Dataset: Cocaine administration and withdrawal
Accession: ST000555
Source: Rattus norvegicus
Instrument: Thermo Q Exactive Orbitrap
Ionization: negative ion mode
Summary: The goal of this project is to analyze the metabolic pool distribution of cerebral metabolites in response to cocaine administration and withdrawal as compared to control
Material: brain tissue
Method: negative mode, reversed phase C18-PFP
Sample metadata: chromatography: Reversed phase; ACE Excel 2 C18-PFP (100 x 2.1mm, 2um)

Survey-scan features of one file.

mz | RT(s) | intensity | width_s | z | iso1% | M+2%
930.7 | 363 | 2.1e4 | 5 | - | - | -
724.8 | 363 | 1.8e4 | 4 | 1 | 65 | -
946.1 | 363 | 1.5e4 | 4 | - | - | -
136.9 | 363 | 9.2e3 | 3 | - | - | -
940.3 | 363 | 8.9e3 | 3 | - | - | -
291.3 | 363 | 7.4e3 | 5 | - | - | -
215.1 | 363 | 5.4e3 | 7 | - | - | -
441.4 | 363 | 5.4e3 | 3 | - | - | -
868.5 | 363 | 1.9e4 | 6 | - | - | -
952.1 | 363 | 1.8e4 | 8 | - | - | -
882.5 | 363 | 1.6e4 | 5 | - | - | -
929.3 | 363 | 1.5e4 | 7 | - | - | -
931.3 | 363 | 1.4e4 | 3 | - | - | -
393.7 | 363 | 1.3e4 | 3 | - | - | -
675.7 | 363 | 1.2e4 | 4 | 1 | 44 | -
945.1 | 363 | 1.1e4 | 10 | - | - | -
928.1 | 363 | 9.7e3 | 2 | - | - | -
933.1 | 363 | 8.4e3 | 3 | - | - | -
797.7 | 363 | 7.1e3 | 2 | - | - | -
382.5 | 363 | 6.9e3 | 6 | - | - | -
620.7 | 364 | 4.0e4 | 22 | - | - | -
618.6 | 364 | 2.9e4 | 19 | - | - | -
782.6 | 364 | 2.5e4 | 4 | 1 | 58 | -
942.0 | 364 | 1.7e4 | 9 | - | - | -
910.3 | 364 | 1.7e4 | 3 | - | - | -
781.9 | 364 | 1.4e4 | 2 | - | - | -
919.3 | 364 | 1.2e4 | 3 | - | - | -
758.9 | 364 | 1.2e4 | 3 | - | - | -
570.2 | 364 | 1.2e4 | 3 | - | - | -
690.8 | 364 | 1.1e4 | 4 | 1 | 57 | -
806.7 | 364 | 1.1e4 | 7 | - | - | -
866.5 | 364 | 1.0e4 | 9 | - | - | -
843.7 | 364 | 1.0e4 | 3 | - | - | -
745.7 | 364 | 9.9e3 | 5 | - | - | -
504.4 | 364 | 5.2e3 | 4 | - | - | -
954.7 | 364 | 2.7e4 | 3 | - | - | -
506.4 | 364 | 2.2e4 | 2 | - | - | -
836.3 | 364 | 1.9e4 | 4 | - | - | -
807.6 | 364 | 1.8e4 | 6 | - | - | -
939.3 | 364 | 1.2e4 | 2 | - | - | -
805.3 | 364 | 1.2e4 | 3 | - | - | -
918.2 | 364 | 1.0e4 | 3 | - | - | -
355.4 | 364 | 9.0e3 | 3 | - | - | -
892.7 | 365 | 3.2e4 | 4 | - | - | -
667.7 | 365 | 1.6e4 | 2 | - | - | -
966.9 | 365 | 1.4e4 | 6 | - | - | -
250.3 | 365 | 1.2e4 | 4 | 1 | 26 | -
982.7 | 365 | 9.9e3 | 3 | - | - | -
254.4 | 365 | 9.7e3 | 5 | - | - | -
748.0 | 365 | 6.6e3 | 6 | - | - | -
161.1 | 365 | 5.8e3 | 4 | - | - | -
323.3 | 365 | 5.7e3 | 4 | - | - | -
798.9 | 365 | 5.2e3 | 5 | - | - | -
688.3 | 365 | 5.1e3 | 4 | - | - | -
736.2 | 365 | 5.1e3 | 3 | - | - | -
311.3 | 365 | 4.0e4 | 3 | - | - | -
298.4 | 365 | 3.0e4 | 3 | - | - | -
850.4 | 365 | 2.4e4 | 9 | - | - | -
435.9 | 365 | 1.9e4 | 2 | - | - | -
822.6 | 365 | 1.7e4 | 6 | - | - | -
312.4 | 365 | 1.6e4 | 3 | - | - | -
341.8 | 365 | 1.3e4 | 3 | - | - | -
820.2 | 365 | 1.0e4 | 4 | - | - | -
975.5 | 365 | 8.4e3 | 7 | - | - | -
429.4 | 365 | 6.9e3 | 4 | - | - | -
706.6 | 365 | 5.0e3 | 2 | - | - | -
434.9 | 365 | 3.8e4 | 3 | - | - | -
527.4 | 365 | 3.6e4 | 3 | 1 | 40 | -
958.0 | 365 | 3.4e4 | 6 | - | - | -
856.7 | 365 | 2.2e4 | 6 | - | - | -
928.4 | 365 | 1.2e4 | 7 | - | - | -
431.4 | 365 | 1.1e4 | 3 | - | - | -
433.5 | 365 | 1.0e4 | 3 | - | - | -
911.2 | 365 | 9.9e3 | 6 | - | - | -
990.9 | 365 | 9.5e3 | 3 | - | - | -
986.7 | 365 | 9.5e3 | 6 | - | - | -
989.5 | 365 | 9.0e3 | 3 | - | - | -
381.5 | 365 | 8.1e3 | 8 | - | - | -
693.6 | 365 | 7.4e3 | 8 | - | - | -
796.9 | 365 | 7.3e3 | 4 | - | - | -
432.6 | 365 | 6.8e3 | 4 | - | - | -
969.2 | 365 | 6.7e3 | 3 | - | - | -
305.4 | 366 | 2.6e4 | 5 | - | - | -
385.0 | 366 | 2.4e4 | 3 | - | - | -
845.6 | 366 | 2.2e4 | 10 | - | - | -
173.0 | 366 | 1.9e4 | 10 | - | - | -
658.7 | 366 | 1.9e4 | 3 | - | - | -
944.2 | 366 | 1.7e4 | 8 | - | - | -
978.3 | 366 | 1.6e4 | 6 | - | - | -
712.6 | 366 | 1.4e4 | 5 | - | - | -
711.5 | 366 | 1.3e4 | 3 | - | - | -
831.0 | 366 | 1.2e4 | 3 | - | - | -
378.8 | 366 | 1.2e4 | 2 | - | - | -
422.8 | 366 | 1.1e4 | 3 | - | - | -
731.7 | 366 | 9.8e3 | 7 | - | - | -
310.6 | 366 | 7.2e3 | 3 | - | - | -
794.7 | 366 | 6.7e3 | 6 | - | - | -
988.4 | 366 | 6.7e3 | 4 | - | - | -
439.5 | 366 | 6.5e3 | 5 | - | - | -
533.6 | 366 | 6.4e3 | 10 | - | - | -
249.2 | 366 | 6.4e3 | 6 | - | - | -
482.4 | 366 | 5.6e3 | 7 | - | - | -
340.8 | 366 | 2.7e4 | 2 | - | - | -
964.7 | 366 | 1.2e4 | 3 | - | - | -
307.4 | 366 | 9.6e3 | 8 | - | - | -
691.4 | 366 | 7.8e3 | 7 | - | - | -
578.7 | 366 | 6.5e3 | 13 | - | - | -
772.5 | 366 | 6.3e3 | 5 | - | - | -
296.3 | 366 | 5.5e3 | 3 | - | - | -
811.6 | 367 | 1.8e4 | 11 | - | - | -
384.5 | 367 | 1.3e4 | 3 | - | - | -
801.6 | 367 | 1.2e4 | 9 | 1 | 38 | -
228.4 | 367 | 8.3e3 | 6 | - | - | -
395.4 | 367 | 5.8e3 | 6 | - | - | -
697.6 | 367 | 5.8e3 | 5 | - | - | -
943.0 | 367 | 1.6e4 | 13 | - | - | -
982.1 | 367 | 1.4e4 | 2 | - | - | -
970.6 | 367 | 1.3e4 | 13 | - | - | -
968.8 | 367 | 9.8e3 | 3 | - | - | -
841.2 | 367 | 8.1e3 | 3 | - | - | -
998.6 | 367 | 7.1e3 | 5 | - | - | -
597.2 | 367 | 7.1e3 | 4 | - | - | -
761.7 | 368 | 1.9e4 | 17 | 1 | 57 | -
773.7 | 368 | 1.6e4 | 7 | - | - | -
973.8 | 368 | 1.2e4 | 3 | - | - | -
907.5 | 368 | 9.2e3 | 11 | - | - | -
744.8 | 368 | 8.9e3 | 4 | - | - | -
373.5 | 368 | 8.0e3 | 5 | - | - | -
640.6 | 368 | 6.6e3 | 5 | - | - | -
219.2 | 368 | 5.7e3 | 9 | - | - | -
187.1 | 368 | 5.3e3 | 8 | - | - | -
756.6 | 368 | 2.5e4 | 9 | - | - | -
869.9 | 368 | 2.3e4 | 8 | - | - | -
924.1 | 368 | 1.6e4 | 7 | - | - | -
971.8 | 368 | 1.4e4 | 9 | - | - | -
927.5 | 368 | 1.4e4 | 10 | - | - | -
919.1 | 368 | 1.4e4 | 3 | - | - | -
908.2 | 368 | 1.3e4 | 4 | - | - | -
939.0 | 368 | 1.2e4 | 3 | - | - | -
923.2 | 368 | 1.2e4 | 4 | - | - | -
353.3 | 368 | 1.1e4 | 4 | - | - | -
713.6 | 368 | 1.0e4 | 4 | - | - | -
992.0 | 368 | 1.0e4 | 5 | - | - | -
976.0 | 368 | 1.0e4 | 7 | - | - | -
967.6 | 368 | 9.8e3 | 3 | - | - | -
732.7 | 368 | 8.6e3 | 4 | - | - | -
689.3 | 368 | 8.2e3 | 9 | - | - | -
681.7 | 368 | 8.0e3 | 5 | - | - | -
341.3 | 368 | 8.0e3 | 2 | - | - | -
797.9 | 368 | 6.8e3 | 4 | - | - | -
676.4 | 368 | 6.5e3 | 6 | - | - | -
817.8 | 368 | 6.5e3 | 4 | - | - | -
356.7 | 368 | 6.2e3 | 4 | - | - | -
656.6 | 368 | 5.8e3 | 5 | - | - | -
284.4 | 369 | 2.0e4 | 9 | - | - | -
912.7 | 369 | 1.7e4 | 2 | - | - | -
637.1 | 369 | 1.7e4 | 7 | - | - | -
836.5 | 369 | 1.7e4 | 7 | - | - | -
881.3 | 369 | 1.3e4 | 4 | - | - | -
443.5 | 369 | 1.1e4 | 3 | - | - | -
416.3 | 369 | 8.7e3 | 3 | - | - | -
843.5 | 369 | 8.4e3 | 9 | - | - | -
815.7 | 369 | 6.4e3 | 5 | - | - | -
682.6 | 369 | 6.2e3 | 3 | - | - | -
562.6 | 369 | 5.9e3 | 8 | - | - | -
604.9 | 369 | 5.6e3 | 5 | - | - | -
936.1 | 369 | 3.3e4 | 4 | - | - | -
372.9 | 369 | 1.6e4 | 2 | - | - | -
883.5 | 369 | 1.6e4 | 7 | - | - | -
917.1 | 369 | 1.5e4 | 8 | - | - | -
731.2 | 369 | 1.2e4 | 2 | - | - | -
988.9 | 369 | 1.1e4 | 7 | - | - | -
793.7 | 369 | 7.3e3 | 4 | - | - | -
669.5 | 369 | 6.7e3 | 5 | - | - | -
651.6 | 369 | 6.2e3 | 4 | - | - | -
679.6 | 369 | 5.1e3 | 3 | - | - | -
957.5 | 370 | 4.3e4 | 6 | - | - | -
929.6 | 370 | 2.0e4 | 6 | - | - | -
465.4 | 370 | 1.2e4 | 4 | - | - | -
758.6 | 370 | 1.1e4 | 3 | - | - | -
705.5 | 370 | 9.9e3 | 5 | 1 | 48 | 27
909.2 | 370 | 9.5e3 | 13 | - | - | -
986.8 | 370 | 7.2e3 | 2 | - | - | -
677.6 | 370 | 6.5e3 | 6 | - | - | -
520.6 | 370 | 6.3e3 | 6 | - | - | -
547.7 | 370 | 5.8e3 | 7 | - | - | -
158.2 | 370 | 5.6e3 | 11 | - | - | -
549.5 | 370 | 5.3e3 | 3 | - | - | -
882.2 | 370 | 1.7e4 | 3 | - | - | -
947.1 | 370 | 1.1e4 | 10 | - | - | -
842.8 | 370 | 8.9e3 | 6 | - | - | -
994.3 | 370 | 7.7e3 | 7 | - | - | -
474.5 | 370 | 5.9e3 | 2 | - | - | -
895.0 | 370 | 4.6e4 | 10 | - | - | -
884.4 | 370 | 3.3e4 | 5 | - | - | -
392.6 | 370 | 2.3e4 | 6 | - | - | -
727.7 | 370 | 1.9e4 | 10 | - | - | -
937.4 | 370 | 1.4e4 | 4 | - | - | -
951.9 | 370 | 1.4e4 | 4 | - | - | -
920.2 | 370 | 1.3e4 | 5 | - | - | -
